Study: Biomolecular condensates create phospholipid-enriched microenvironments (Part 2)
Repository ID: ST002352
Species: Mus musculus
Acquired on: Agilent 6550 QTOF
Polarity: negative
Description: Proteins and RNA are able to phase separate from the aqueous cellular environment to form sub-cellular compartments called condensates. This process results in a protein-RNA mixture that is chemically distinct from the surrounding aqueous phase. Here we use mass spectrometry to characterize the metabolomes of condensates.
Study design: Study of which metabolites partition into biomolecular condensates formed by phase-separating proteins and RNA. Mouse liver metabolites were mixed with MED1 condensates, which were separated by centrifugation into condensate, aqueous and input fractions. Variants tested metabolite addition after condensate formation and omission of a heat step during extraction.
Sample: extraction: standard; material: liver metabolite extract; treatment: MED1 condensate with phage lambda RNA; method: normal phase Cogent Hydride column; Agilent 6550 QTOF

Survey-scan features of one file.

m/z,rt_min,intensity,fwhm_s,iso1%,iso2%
302.014,1.59,1.5e4,22,-,-
497.017,1.59,1.3e4,8,-,-
711.676,1.59,1.3e4,8,-,-
161.011,1.59,1.2e4,11,-,-
331.004,1.59,1.2e4,8,-,-
92.928,1.61,3.7e4,22,-,-
317.041,1.61,3.7e4,15,-,-
231.017,1.61,2.9e4,9,-,-
381.183,1.61,2.6e4,4,-,-
211.932,1.61,2.5e4,14,-,-
94.925,1.61,2.5e4,22,-,-
187.999,1.61,2.1e4,72,-,-
212.931,1.61,1.8e4,11,-,-
190.961,1.62,4.0e4,4,-,-
172.959,1.62,2.8e4,17,-,-
235.954,1.62,2.0e4,10,-,-
112.896,1.62,1.1e4,7,-,-
245.103,1.64,2.5e4,4,-,-
223.998,1.64,1.9e4,5,-,-
215.067,1.64,1.8e4,21,-,-
286.913,1.64,1.5e4,7,-,-
279.020,1.64,9.6e3,8,-,-
194.906,1.66,4.6e4,8,-,-
288.013,1.66,3.1e4,4,-,-
195.977,1.66,2.2e4,9,-,-
205.035,1.66,2.0e4,25,-,-
70.946,1.66,2.0e4,6,-,-
268.902,1.66,1.2e4,5,-,-
140.977,1.67,4.1e4,13,-,-
399.015,1.67,3.0e4,5,-,-
87.972,1.67,2.5e4,13,-,-
332.917,1.67,2.4e4,5,-,-
548.019,1.67,1.9e4,10,-,-
89.970,1.67,1.8e4,7,-,-
252.942,1.67,1.7e4,7,-,-
193.980,1.67,1.7e4,6,-,-
144.972,1.67,1.5e4,7,-,-
336.899,1.67,1.4e4,7,-,-
197.973,1.67,1.2e4,5,-,-
142.973,1.69,4.5e4,8,-,-
